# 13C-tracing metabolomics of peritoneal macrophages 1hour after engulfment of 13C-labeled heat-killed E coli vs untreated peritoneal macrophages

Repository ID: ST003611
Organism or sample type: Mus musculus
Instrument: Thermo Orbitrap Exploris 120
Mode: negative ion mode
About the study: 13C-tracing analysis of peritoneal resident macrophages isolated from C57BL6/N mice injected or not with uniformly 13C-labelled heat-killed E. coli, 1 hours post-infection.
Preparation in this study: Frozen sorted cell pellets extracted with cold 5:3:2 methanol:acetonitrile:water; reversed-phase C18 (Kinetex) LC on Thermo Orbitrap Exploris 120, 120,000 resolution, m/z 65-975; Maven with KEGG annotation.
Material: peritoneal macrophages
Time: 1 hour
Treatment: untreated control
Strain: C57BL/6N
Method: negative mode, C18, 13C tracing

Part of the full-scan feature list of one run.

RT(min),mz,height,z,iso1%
0.72,522.864,1.7e5,-,-
0.72,288.932,1.7e5,-,-
0.72,542.929,1.6e5,-,-
0.72,694.799,1.1e5,-,-
0.72,228.993,1.1e5,-,-
0.72,750.766,1.1e5,-,-
0.72,157.994,1.0e5,-,-
0.72,206.929,9.8e4,-,-
0.72,101.934,9.7e4,-,-
0.72,726.805,9.4e4,-,-
0.72,476.899,9.1e4,-,-
0.72,115.001,8.7e4,-,-
0.72,546.825,8.7e4,-,-
0.72,572.890,8.4e4,-,-
0.72,310.935,8.9e5,-,-
0.72,458.910,4.7e5,-,-
0.72,190.955,3.1e5,-,-
0.72,588.835,2.1e5,-,-
0.72,338.930,1.9e5,-,-
0.72,662.852,1.6e5,-,-
0.72,440.860,1.0e5,-,-
0.72,444.894,1.0e5,-,-
0.72,506.832,9.5e4,-,-
0.72,296.919,9.0e4,-,-
0.72,158.970,8.2e4,-,-
0.73,392.938,7.5e5,1,7
0.73,416.899,3.4e5,-,-
0.73,498.902,2.7e5,-,-
0.73,518.910,1.4e5,-,-
0.73,256.927,1.3e5,-,-
0.73,121.030,1.0e5,-,-
0.73,644.802,9.5e4,-,-
0.73,102.957,8.1e4,-,-
0.73,100.934,6.2e5,-,-
0.73,604.867,2.3e5,-,-
0.73,400.925,1.2e5,-,-
0.73,526.897,1.1e5,-,-
0.73,132.923,1.1e5,-,-
0.73,435.952,9.5e4,-,-
0.73,792.833,9.1e4,-,-
0.73,734.792,8.2e4,-,-
0.74,368.919,5.2e5,-,-
0.74,408.912,3.4e5,-,-
0.74,474.884,3.0e5,-,-
0.74,628.828,1.7e5,-,-
0.74,378.922,1.7e5,-,-
0.74,612.796,1.3e5,-,-
0.74,604.809,1.3e5,-,-
0.74,710.774,9.1e4,-,-
0.74,220.945,8.6e5,-,-
0.74,286.916,6.4e5,-,-
0.74,182.989,6.2e5,-,-
0.74,228.932,5.8e5,-,-
0.74,100.986,5.6e5,-,-
0.74,194.906,5.0e5,-,-
0.74,376.907,4.9e5,-,-
0.74,326.909,4.5e5,-,-
0.74,188.939,3.2e5,-,-
0.74,244.906,3.0e5,-,-
0.74,164.978,2.9e5,-,-
0.74,114.980,2.5e5,-,-
0.74,392.881,2.1e5,-,-
0.74,432.873,2.1e5,-,-
0.74,498.845,2.0e5,-,-
0.74,334.896,1.8e5,-,-
0.74,400.868,1.7e5,-,-
0.74,538.838,1.7e5,-,-
0.74,294.904,1.3e5,-,-
0.74,144.975,1.3e5,-,-
0.74,206.950,1.3e5,-,-
0.74,416.842,1.2e5,-,-
0.74,342.883,1.1e5,-,-
0.74,350.870,1.1e5,-,-
0.74,205.974,1.0e5,-,-
0.74,424.886,9.7e4,-,-
0.74,302.890,9.7e4,-,-
0.74,316.979,9.4e4,-,-
0.74,138.999,9.4e4,-,-
0.74,318.922,8.7e4,-,-
0.74,126.965,9.1e5,-,-
0.74,80.917,6.7e5,-,-
0.74,78.919,6.3e5,-,-
0.74,178.934,2.6e5,-,-
0.74,222.937,1.7e5,-,-
0.74,122.968,1.4e5,-,-
0.74,198.963,1.3e5,-,-
0.74,310.878,1.3e5,-,-
0.74,240.947,1.1e5,-,-
0.74,140.978,1.1e5,-,-
0.74,184.968,8.6e4,-,-
0.77,134.895,4.0e5,-,-
0.77,136.892,1.4e5,-,-
0.78,234.976,7.3e5,-,-
0.78,78.919,6.0e5,-,-
0.78,195.906,1.8e5,1,15
0.79,134.895,3.4e5,-,-
0.79,101.024,1.8e5,-,-
0.80,130.087,1.9e5,-,-
0.81,78.959,1.8e5,-,-
0.84,78.919,5.9e5,-,-
